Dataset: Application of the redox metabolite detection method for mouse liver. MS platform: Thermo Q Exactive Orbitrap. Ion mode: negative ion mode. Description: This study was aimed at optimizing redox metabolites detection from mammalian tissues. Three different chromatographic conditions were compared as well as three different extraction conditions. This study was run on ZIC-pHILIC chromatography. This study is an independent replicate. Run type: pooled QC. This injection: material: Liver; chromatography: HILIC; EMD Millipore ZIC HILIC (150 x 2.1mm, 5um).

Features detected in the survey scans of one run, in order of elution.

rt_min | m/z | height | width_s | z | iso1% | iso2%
11.28 | 349.055 | 9.7e4 | 15 | - | - | -
11.28 | 199.001 | 9.3e4 | 15 | - | - | -
11.28 | 519.052 | 8.6e4 | 10 | 1 | 15 | -
11.28 | 332.063 | 8.4e4 | 7 | - | - | -
11.28 | 160.962 | 6.3e4 | 18 | - | - | -
11.28 | 289.068 | 4.2e4 | 12 | - | - | -
11.31 | 425.081 | 1.6e5 | 12 | 1 | 14 | -
11.31 | 378.982 | 8.6e4 | 14 | - | - | -
11.31 | 212.955 | 4.9e4 | 18 | - | - | -
11.31 | 481.001 | 3.9e4 | 13 | - | - | -
11.39 | 744.087 | 7.1e4 | 15 | - | - | -
11.39 | 653.157 | 6.5e4 | 12 | 1 | 36 | -
11.42 | 129.019 | 2.6e5 | 46 | - | - | -
11.42 | 371.539 | 1.4e5 | 13 | 2 | 25 | -
11.42 | 665.217 | 7.3e4 | 19 | - | - | -
11.42 | 326.074 | 5.3e4 | 15 | 2 | 41 | -
11.42 | 268.050 | 5.1e4 | 12 | - | - | -
11.42 | 286.060 | 5.1e4 | 8 | - | - | -
11.42 | 229.959 | 4.9e4 | 21 | - | - | -
11.42 | 162.960 | 3.9e4 | 7 | - | - | -
11.44 | 535.084 | 1.5e5 | 13 | 2 | 56 | -
11.46 | 135.971 | 5.0e5 | 26 | - | - | -
11.46 | 112.986 | 5.0e5 | 18 | - | - | -
11.46 | 140.978 | 6.4e4 | 31 | - | - | -
11.46 | 192.920 | 4.6e4 | 42 | - | - | -
11.50 | 172.958 | 2.1e5 | 31 | - | - | -
11.50 | 146.046 | 1.4e5 | 15 | - | - | -
11.50 | 154.947 | 7.1e4 | 24 | - | - | -
11.50 | 224.916 | 5.7e4 | 28 | - | - | -
11.50 | 309.088 | 5.2e4 | 13 | - | - | -
11.50 | 190.036 | 4.9e4 | 18 | - | - | -
11.53 | 115.076 | 3.9e5 | 11 | - | - | -
11.53 | 162.961 | 5.9e4 | 15 | - | - | -
11.53 | 206.950 | 3.9e4 | 28 | - | - | -
11.53 | 262.908 | 3.6e4 | 17 | - | - | -
11.57 | 222.915 | 8.2e4 | 25 | - | - | -
11.57 | 188.940 | 6.7e4 | 26 | - | - | -
11.61 | 88.988 | 3.6e5 | 9 | - | - | -
11.61 | 152.989 | 3.5e5 | 35 | - | - | -
11.61 | 158.944 | 7.5e4 | 31 | - | - | -
11.61 | 396.972 | 4.7e4 | 7 | - | - | -
11.64 | 78.959 | 9.8e4 | 35 | - | - | -
11.64 | 228.932 | 6.3e4 | 19 | - | - | -
11.64 | 270.939 | 3.9e4 | 10 | - | - | -
11.68 | 121.030 | 4.2e5 | 24 | - | - | -
11.68 | 135.971 | 3.7e5 | 39 | - | - | -
11.68 | 254.982 | 3.4e5 | 19 | - | - | -
11.68 | 288.950 | 1.3e5 | 11 | - | - | -
11.68 | 210.972 | 8.3e4 | 15 | - | - | -
11.68 | 96.977 | 6.8e4 | 13 | - | - | -
11.68 | 287.953 | 3.7e4 | 9 | - | - | -
11.72 | 117.019 | 2.0e5 | 118 | - | - | -
11.72 | 332.063 | 1.3e5 | 4 | - | - | -
11.75 | 168.964 | 6.8e4 | 18 | - | - | -
11.77 | 655.111 | 1.4e5 | 18 | 1 | 28 | 9
11.77 | 588.076 | 4.0e4 | 14 | 1 | 39 | -
11.79 | 257.981 | 7.9e4 | 12 | - | - | -
11.79 | 273.002 | 3.8e4 | 9 | - | - | -
11.79 | 641.111 | 3.7e4 | 8 | - | - | -
11.81 | 633.129 | 5.1e5 | 15 | 1 | 24 | 11
11.81 | 364.991 | 2.6e5 | 19 | 1 | 14 | -
11.81 | 304.061 | 9.0e4 | 13 | - | - | -
11.81 | 527.044 | 4.8e4 | 4 | - | - | -
11.81 | 570.998 | 4.4e4 | 6 | - | - | -
11.81 | 650.097 | 4.3e4 | 14 | 2 | 65 | -
11.83 | 106.996 | 4.8e5 | 31 | - | - | -
11.83 | 667.066 | 4.0e5 | 14 | 1 | 24 | 45
11.83 | 333.029 | 2.5e5 | 14 | 2 | 25 | -
11.83 | 306.066 | 2.1e5 | 11 | 2 | 29 | -
11.83 | 731.098 | 1.1e5 | 15 | 1 | 38 | -
11.83 | 689.050 | 5.3e4 | 13 | 1 | 21 | 30
11.83 | 677.095 | 5.3e4 | 18 | - | - | -
11.83 | 261.073 | 4.5e4 | 9 | - | - | -
11.85 | 272.089 | 4.2e4 | 10 | - | - | -
11.86 | 709.116 | 2.8e5 | 11 | 1 | 31 | 16
11.86 | 275.018 | 1.3e5 | 17 | - | - | -
11.86 | 334.026 | 1.0e5 | 13 | 2 | 29 | -
11.86 | 649.094 | 8.4e4 | 14 | - | - | -
11.86 | 753.083 | 6.9e4 | 15 | - | - | -
11.86 | 98.956 | 5.6e4 | 18 | - | - | -
11.86 | 183.103 | 5.1e4 | 170 | - | - | -
11.86 | 152.535 | 4.3e4 | 15 | - | - | -
11.86 | 152.918 | 4.3e4 | 13 | - | - | -
11.86 | 247.057 | 4.1e4 | 10 | - | - | -
11.90 | 118.942 | 1.9e5 | 20 | - | - | -
11.90 | 216.909 | 1.1e5 | 11 | - | - | -
11.90 | 158.935 | 6.6e4 | 20 | - | - | -
11.90 | 365.037 | 4.4e4 | 10 | - | - | -
11.92 | 554.125 | 5.1e4 | 11 | - | - | -
11.94 | 96.970 | 3.4e5 | 72 | - | - | -
11.94 | 173.009 | 6.5e4 | 13 | - | - | -
11.97 | 332.063 | 2.3e5 | 14 | - | - | -
11.97 | 111.009 | 1.3e5 | 136 | - | - | -
11.97 | 286.060 | 9.1e4 | 14 | - | - | -
11.97 | 96.977 | 7.7e4 | 46 | - | - | -
11.97 | 154.015 | 5.5e4 | 37 | - | - | -
11.97 | 317.936 | 5.1e4 | 20 | - | - | -
11.97 | 153.991 | 4.1e4 | 15 | - | - | -
11.97 | 396.971 | 3.8e4 | 14 | - | - | -
12.01 | 152.997 | 5.4e4 | 11 | - | - | -
12.04 | 503.055 | 2.7e5 | 5 | 1 | 15 | -
12.04 | 213.982 | 2.4e5 | 33 | - | - | -
12.04 | 197.999 | 2.4e5 | 9 | - | - | -
12.04 | 143.071 | 1.2e5 | 497 | - | - | -
12.04 | 198.008 | 9.0e4 | 11 | - | - | -
12.04 | 153.989 | 8.7e4 | 13 | - | - | -
12.04 | 442.018 | 7.7e4 | 17 | - | - | -
12.04 | 156.001 | 6.7e4 | 24 | - | - | -
12.04 | 162.960 | 4.5e4 | 11 | - | - | -
12.04 | 82.996 | 4.3e4 | 13 | - | - | -
12.04 | 165.997 | 3.6e4 | 42 | - | - | -
12.08 | 198.003 | 1.2e5 | 9 | - | - | -
12.08 | 154.997 | 1.1e5 | 24 | - | - | -
12.08 | 154.003 | 1.0e5 | 17 | - | - | -
12.08 | 197.965 | 9.7e4 | 13 | - | - | -
12.08 | 109.007 | 7.3e4 | 28 | - | - | -
12.08 | 124.040 | 4.0e4 | 31 | - | - | -
12.08 | 281.969 | 4.0e4 | 8 | - | - | -
12.08 | 277.959 | 4.0e4 | 9 | - | - | -
12.12 | 107.991 | 4.9e5 | 22 | - | - | -
12.12 | 259.961 | 2.6e5 | 24 | 1 | 13 | -
12.12 | 108.000 | 1.6e5 | 24 | - | - | -
12.12 | 338.990 | 1.1e5 | 11 | - | - | -
12.12 | 197.913 | 9.7e4 | 24 | - | - | -
12.12 | 185.082 | 6.4e4 | 334 | - | - | -
12.12 | 123.986 | 6.4e4 | 28 | - | - | -
12.12 | 275.964 | 4.1e4 | 21 | - | - | -
12.12 | 223.076 | 3.6e4 | 9 | - | - | -
12.15 | 112.986 | 5.4e5 | 46 | - | - | -
12.15 | 418.963 | 2.9e5 | 17 | 1 | 22 | -
12.15 | 135.986 | 2.3e5 | 22 | - | - | -
12.15 | 197.972 | 2.0e5 | 22 | - | - | -
12.15 | 168.984 | 1.3e5 | 24 | - | - | -
12.15 | 440.945 | 1.2e5 | 19 | - | - | -
12.15 | 317.946 | 1.1e5 | 20 | - | - | -
12.15 | 167.989 | 8.1e4 | 24 | - | - | -
12.15 | 462.927 | 6.0e4 | 17 | - | - | -
12.15 | 110.000 | 4.6e4 | 22 | - | - | -
12.15 | 638.034 | 4.0e4 | 13 | - | - | -
12.15 | 237.967 | 3.8e4 | 11 | - | - | -
12.19 | 115.076 | 4.2e5 | 41 | - | - | -
12.19 | 98.490 | 1.7e5 | 26 | - | - | -
12.19 | 138.986 | 1.3e5 | 24 | - | - | -
12.19 | 108.992 | 1.3e5 | 24 | - | - | -
12.19 | 105.022 | 6.7e4 | 15 | - | - | -
12.19 | 122.025 | 5.8e4 | 347 | - | - | -
12.19 | 359.909 | 4.8e4 | 24 | - | - | -
12.19 | 434.928 | 4.1e4 | 15 | - | - | -
12.21 | 253.944 | 1.2e5 | 26 | - | - | -
12.23 | 197.974 | 4.1e5 | 20 | - | - | -
12.23 | 257.982 | 3.2e5 | 3 | - | - | -
12.23 | 286.919 | 2.0e5 | 136 | - | - | -
12.23 | 136.994 | 1.4e5 | 22 | - | - | -
12.23 | 197.954 | 1.2e5 | 24 | - | - | -
12.23 | 265.148 | 1.2e5 | 7 | - | - | -
12.23 | 325.933 | 1.1e5 | 25 | - | - | -
12.23 | 288.917 | 9.7e4 | 7 | - | - | -
12.23 | 318.512 | 7.3e4 | 11 | - | - | -
12.23 | 235.943 | 5.9e4 | 17 | - | - | -
12.23 | 127.076 | 5.1e4 | 458 | - | - | -
12.23 | 339.928 | 4.9e4 | 25 | - | - | -
12.23 | 416.947 | 4.7e4 | 4 | - | - | -
12.23 | 234.158 | 4.1e4 | 20 | - | - | -
12.23 | 229.959 | 3.8e4 | 7 | - | - | -
12.23 | 462.896 | 3.8e4 | 12 | - | - | -
12.23 | 420.958 | 3.6e4 | 15 | - | - | -
12.25 | 259.984 | 6.3e4 | 4 | - | - | -
12.25 | 426.938 | 5.4e4 | 4 | - | - | -
12.25 | 260.992 | 4.6e4 | 7 | - | - | -
12.26 | 230.530 | 1.5e5 | 13 | 2 | 29 | -
12.26 | 462.067 | 1.3e5 | 13 | - | - | -
12.26 | 604.071 | 1.3e5 | 13 | - | - | -
12.26 | 197.969 | 1.0e5 | 15 | - | - | -
12.26 | 224.083 | 6.4e4 | 12 | - | - | -
12.26 | 111.045 | 5.0e4 | 13 | - | - | -
12.26 | 275.935 | 4.2e4 | 21 | - | - | -
12.26 | 305.571 | 4.1e4 | 7 | - | - | -
12.26 | 456.909 | 3.6e4 | 20 | - | - | -
12.30 | 293.937 | 8.2e4 | 26 | - | - | -
12.30 | 197.962 | 7.6e4 | 9 | - | - | -
12.30 | 198.008 | 7.4e4 | 9 | - | - | -
12.30 | 152.997 | 5.9e4 | 7 | - | - | -
12.30 | 163.062 | 5.0e4 | 50 | - | - | -
12.30 | 220.972 | 4.9e4 | 21 | - | - | -
12.30 | 187.098 | 4.7e4 | 315 | - | - | -
12.30 | 301.531 | 4.7e4 | 16 | - | - | -
12.30 | 83.014 | 3.6e4 | 85 | - | - | -
12.33 | 197.998 | 3.9e5 | 17 | - | - | -
12.33 | 198.001 | 3.6e5 | 13 | - | - | -
12.33 | 461.904 | 7.6e4 | 11 | - | - | -
12.33 | 365.926 | 4.2e4 | 24 | - | - | -
12.37 | 121.030 | 4.4e5 | 15 | - | - | -
12.37 | 200.174 | 5.6e4 | 310 | - | - | -
12.37 | 102.056 | 4.6e4 | 115 | - | - | -
12.37 | 137.025 | 4.5e4 | 33 | - | - | -
12.41 | 286.060 | 2.2e5 | 8 | - | - | -
12.41 | 346.056 | 1.1e5 | 9 | 1 | 14 | -
12.41 | 527.044 | 1.1e5 | 8 | 1 | 22 | -
12.41 | 504.058 | 7.3e4 | 9 | - | - | -
12.41 | 351.057 | 7.0e4 | 4 | - | - | -
12.41 | 335.017 | 5.5e4 | 4 | - | - | -
12.41 | 367.052 | 4.5e4 | 9 | - | - | -
12.41 | 153.092 | 4.5e4 | 24 | - | - | -
12.41 | 159.030 | 4.5e4 | 11 | - | - | -
12.41 | 302.052 | 3.9e4 | 9 | - | - | -
12.41 | 502.023 | 3.8e4 | 5 | - | - | -
12.44 | 124.007 | 2.1e5 | 11 | - | - | -
12.44 | 171.006 | 1.9e5 | 11 | - | - | -
12.44 | 195.051 | 1.3e5 | 13 | - | - | -
12.44 | 115.004 | 1.3e5 | 39 | - | - | -
12.44 | 133.014 | 1.1e5 | 11 | - | - | -
12.44 | 84.991 | 4.0e4 | 44 | - | - | -
12.48 | 503.055 | 3.4e5 | 9 | - | - | -
12.48 | 169.992 | 3.2e5 | 26 | - | - | -
12.48 | 304.061 | 1.6e5 | 4 | - | - | -
12.48 | 426.937 | 1.2e5 | 7 | - | - | -
12.48 | 570.998 | 1.1e5 | 7 | - | - | -
12.48 | 340.125 | 1.0e5 | 4 | - | - | -
12.48 | 321.985 | 1.0e5 | 4 | - | - | -
12.48 | 260.993 | 1.0e5 | 4 | - | - | -
12.48 | 276.987 | 9.1e4 | 3 | - | - | -
12.48 | 350.976 | 8.0e4 | 6 | - | - | -
12.48 | 416.947 | 6.7e4 | 6 | - | - | -
12.48 | 366.987 | 6.5e4 | 10 | - | - | -
12.48 | 158.944 | 5.0e4 | 116 | - | - | -
12.48 | 259.022 | 5.0e4 | 4 | - | - | -
12.48 | 182.010 | 4.0e4 | 46 | - | - | -
12.55 | 235.121 | 4.4e4 | 89 | - | - | -
12.59 | 135.971 | 4.4e5 | 90 | - | - | -
12.59 | 121.029 | 4.1e5 | 13 | - | - | -
12.59 | 145.014 | 1.0e5 | 48 | - | - | -
12.63 | 257.981 | 5.5e5 | 6 | 1 | 12 | 26
12.63 | 115.076 | 3.8e5 | 26 | - | - | -
12.63 | 138.986 | 8.1e4 | 9 | - | - | -
12.63 | 229.987 | 5.7e4 | 8 | - | - | -
12.63 | 321.985 | 4.3e4 | 6 | - | - | -
12.65 | 570.998 | 1.3e5 | 5 | 1 | 22 | -
12.65 | 304.061 | 1.1e5 | 9 | - | - | -
12.65 | 276.987 | 7.2e4 | 7 | - | - | -
12.65 | 527.044 | 4.9e4 | 9 | - | - | -
12.65 | 350.976 | 4.3e4 | 8 | - | - | -
12.66 | 503.055 | 2.0e5 | 9 | 1 | 22 | 7
12.66 | 286.060 | 1.3e5 | 8 | 1 | 10 | -
12.66 | 260.993 | 1.1e5 | 7 | - | - | -
12.66 | 416.947 | 5.6e4 | 7 | - | - | -
12.66 | 113.024 | 5.5e4 | 315 | - | - | -
12.66 | 229.959 | 5.3e4 | 34 | - | - | -
12.74 | 131.083 | 1.8e5 | 9 | - | - | -
12.77 | 364.991 | 5.3e5 | 4 | - | - | -
12.77 | 503.055 | 1.9e5 | 4 | 1 | 21 | -
12.77 | 133.087 | 1.6e5 | 330 | - | - | -
12.77 | 570.998 | 1.4e5 | 6 | - | - | -
12.77 | 260.993 | 1.4e5 | 3 | - | - | -
12.77 | 304.061 | 1.1e5 | 4 | - | - | -
12.77 | 321.985 | 1.1e5 | 9 | - | - | -
12.77 | 426.937 | 1.0e5 | 6 | - | - | -
12.77 | 286.060 | 9.4e4 | 4 | - | - | -
12.77 | 416.947 | 7.8e4 | 6 | - | - | -
12.77 | 527.044 | 7.8e4 | 4 | - | - | -
12.77 | 366.987 | 4.5e4 | 4 | - | - | -
12.77 | 362.993 | 4.4e4 | 6 | - | - | -
12.77 | 367.052 | 4.3e4 | 5 | - | - | -
12.81 | 112.986 | 4.8e5 | 11 | - | - | -
12.85 | 224.916 | 6.3e4 | 59 | - | - | -
12.87 | 257.982 | 1.0e5 | 7 | - | - | -
12.88 | 121.029 | 4.0e5 | 13 | - | - | -
12.99 | 91.022 | 5.5e5 | 22 | - | - | -
12.99 | 89.024 | 5.5e5 | 15 | - | - | -
12.99 | 147.030 | 1.2e5 | 26 | - | - | -
12.99 | 183.103 | 4.3e4 | 178 | - | - | -
13.01 | 306.985 | 1.3e5 | 4 | - | - | -
13.01 | 295.885 | 5.7e4 | 34 | - | - | -
13.01 | 257.981 | 5.0e4 | 4 | - | - | -
13.03 | 115.076 | 3.6e5 | 11 | 1 | 10 | -
13.06 | 262.907 | 1.1e5 | 97 | - | - | -
13.06 | 99.045 | 3.9e4 | 260 | - | - | -
13.10 | 192.920 | 4.1e4 | 99 | - | - | -
13.14 | 246.930 | 5.0e4 | 64 | - | - | -
13.25 | 90.971 | 2.6e5 | 243 | - | - | -
13.25 | 162.960 | 1.4e5 | 151 | - | - | -
13.25 | 166.054 | 7.7e4 | 308 | - | - | -
13.25 | 96.977 | 5.9e4 | 9 | - | - | -
13.28 | 112.986 | 5.1e5 | 20 | - | - | -
13.28 | 140.978 | 1.2e5 | 299 | - | - | -
13.28 | 244.906 | 3.9e4 | 55 | - | - | -
13.28 | 258.921 | 3.7e4 | 114 | - | - | -
13.34 | 306.985 | 1.0e5 | 5 | 1 | 13 | -
13.34 | 297.883 | 5.2e4 | 12 | - | - | -
13.36 | 89.024 | 5.1e5 | 13 | - | - | -
13.36 | 137.036 | 4.8e4 | 310 | - | - | -
13.47 | 115.076 | 3.8e5 | 28 | - | - | -
13.47 | 101.061 | 1.7e5 | 50 | - | - | -
13.47 | 180.958 | 6.3e4 | 304 | - | - | -
13.47 | 96.977 | 5.7e4 | 9 | - | - | -
13.50 | 257.981 | 5.1e5 | 4 | - | - | -
13.50 | 135.030 | 2.7e5 | 53 | - | - | -
13.50 | 364.991 | 2.3e5 | 4 | 1 | 17 | 6
13.50 | 503.055 | 1.8e5 | 4 | - | - | -
13.50 | 124.007 | 1.4e5 | 9 | - | - | -
13.50 | 152.989 | 1.3e5 | 9 | - | - | -
13.50 | 332.062 | 1.1e5 | 4 | - | - | -
13.50 | 346.056 | 7.4e4 | 4 | - | - | -
13.50 | 286.060 | 7.1e4 | 4 | - | - | -
13.50 | 199.982 | 7.1e4 | 7 | - | - | -
13.50 | 134.047 | 5.9e4 | 9 | - | - | -
13.50 | 416.947 | 4.7e4 | 6 | - | - | -
13.58 | 91.022 | 5.5e5 | 7 | - | - | -
13.61 | 89.024 | 5.4e5 | 20 | - | - | -
13.61 | 306.985 | 3.6e5 | 4 | - | - | -
13.61 | 364.991 | 2.0e5 | 4 | - | - | -
13.61 | 176.028 | 1.8e5 | 9 | - | - | -
13.61 | 257.982 | 1.8e5 | 4 | - | - | -
13.61 | 458.903 | 9.6e4 | 4 | 1 | 11 | 41
13.61 | 503.055 | 6.6e4 | 5 | - | - | -
13.61 | 295.885 | 6.3e4 | 6 | - | - | -
13.61 | 297.883 | 5.3e4 | 4 | - | - | -
13.61 | 123.902 | 4.6e4 | 64 | - | - | -
13.61 | 103.040 | 4.0e4 | 270 | - | - | -
13.65 | 334.896 | 4.4e4 | 55 | - | - | -
13.79 | 90.971 | 2.6e5 | 75 | - | - | -
13.79 | 228.932 | 1.6e5 | 302 | - | - | -
13.79 | 134.047 | 4.0e4 | 18 | - | - | -
13.83 | 121.030 | 4.2e5 | 48 | - | - | -
13.83 | 145.098 | 1.3e5 | 9 | - | - | -
13.83 | 206.950 | 9.7e4 | 304 | - | - | -
13.87 | 213.982 | 9.6e4 | 28 | - | - | -
13.87 | 503.056 | 3.8e4 | 8 | - | - | -
13.94 | 147.030 | 1.2e5 | 205 | - | - | -
14.04 | 154.947 | 1.1e5 | 140 | - | - | -
14.04 | 232.925 | 6.1e4 | 31 | - | - | -
14.06 | 89.024 | 5.5e5 | 15 | - | - | -
14.06 | 172.958 | 3.3e5 | 155 | - | - | -
14.06 | 173.958 | 4.0e4 | 120 | - | - | -
14.09 | 112.986 | 5.4e5 | 19 | - | - | -
14.09 | 111.009 | 1.0e5 | 231 | - | - | -
14.09 | 198.954 | 5.6e4 | 280 | - | - | -
14.09 | 184.968 | 5.3e4 | 308 | - | - | -
14.09 | 219.066 | 3.6e4 | 23 | - | - | -
14.11 | 145.098 | 5.5e5 | 26 | 1 | 6 | -
14.11 | 135.971 | 3.8e5 | 28 | - | - | -
14.11 | 306.985 | 2.1e5 | 4 | 1 | 13 | 9
14.11 | 117.019 | 1.6e5 | 66 | - | - | -
14.11 | 364.991 | 1.0e5 | 5 | - | - | -
14.11 | 257.981 | 8.3e4 | 4 | - | - | -
14.11 | 458.903 | 5.3e4 | 3 | - | - | -
14.11 | 134.047 | 4.9e4 | 39 | - | - | -
14.11 | 124.007 | 4.9e4 | 6 | - | - | -
14.11 | 286.060 | 3.9e4 | 4 | - | - | -
14.11 | 503.055 | 3.7e4 | 4 | - | - | -
14.14 | 285.038 | 3.6e4 | 21 | - | - | -
14.16 | 91.022 | 5.5e5 | 5 | 1 | 4 | -
14.16 | 313.186 | 6.2e4 | 17 | - | - | -
14.19 | 146.025 | 6.9e4 | 494 | - | - | -
14.19 | 185.091 | 4.5e4 | 24 | - | - | -
14.19 | 107.050 | 3.7e4 | 120 | - | - | -
14.24 | 91.022 | 5.3e5 | 6 | - | - | -
14.24 | 244.166 | 4.1e4 | 9 | - | - | -
14.27 | 115.076 | 3.9e5 | 26 | - | - | -
14.27 | 170.028 | 5.8e4 | 127 | - | - | -
14.29 | 112.986 | 4.8e5 | 11 | - | - | -
14.29 | 161.009 | 6.3e4 | 301 | - | - | -
14.29 | 155.071 | 3.6e4 | 306 | - | - | -
14.32 | 135.971 | 3.8e5 | 30 | - | - | -
14.32 | 188.939 | 1.4e5 | 308 | - | - | -
14.32 | 306.985 | 9.4e4 | 3 | - | - | -
14.32 | 257.982 | 5.1e4 | 3 | - | - | -
14.32 | 295.885 | 4.6e4 | 3 | - | - | -
14.32 | 297.883 | 4.1e4 | 3 | - | - | -
14.32 | 92.022 | 4.0e4 | 259 | - | - | -
14.37 | 149.097 | 4.4e4 | 310 | - | - | -
14.39 | 91.022 | 5.5e5 | 12 | - | - | -
14.39 | 96.977 | 6.5e4 | 21 | - | - | -
14.39 | 199.098 | 4.1e4 | 56 | - | - | -
14.42 | 294.904 | 5.4e4 | 67 | - | - | -
14.44 | 328.879 | 7.0e4 | 45 | - | - | -
14.47 | 74.994 | 3.9e4 | 215 | - | - | -
14.49 | 121.030 | 3.7e5 | 9 | - | - | -
14.49 | 96.977 | 5.3e4 | 21 | - | - | -
14.52 | 306.985 | 2.8e5 | 3 | - | - | -
14.52 | 257.981 | 1.5e5 | 3 | - | - | -
14.52 | 364.991 | 1.2e5 | 3 | - | - | -
14.52 | 145.014 | 9.0e4 | 8 | - | - | -
14.52 | 458.903 | 7.6e4 | 3 | - | - | -
14.52 | 503.055 | 6.0e4 | 2 | - | - | -
14.52 | 332.063 | 4.5e4 | 3 | - | - | -
14.52 | 152.989 | 3.6e4 | 6 | - | - | -
14.54 | 151.077 | 3.6e4 | 128 | - | - | -
14.62 | 89.024 | 5.4e5 | 8 | - | - | -
14.62 | 117.019 | 1.7e5 | 17 | - | - | -
14.62 | 80.965 | 1.4e5 | 113 | - | - | -
14.64 | 113.061 | 3.6e4 | 160 | - | - | -
14.69 | 121.029 | 3.6e5 | 14 | - | - | -
14.69 | 213.982 | 5.6e4 | 32 | - | - | -
14.71 | 306.985 | 1.7e5 | 3 | - | - | -
14.71 | 364.991 | 9.2e4 | 3 | 1 | 19 | -
14.71 | 503.055 | 4.9e4 | 3 | - | - | -
14.72 | 257.981 | 1.0e5 | 3 | - | - | -
14.72 | 458.902 | 5.0e4 | 3 | - | - | -
14.74 | 410.960 | 1.0e5 | 23 | - | - | -
14.77 | 112.986 | 4.8e5 | 11 | - | - | -
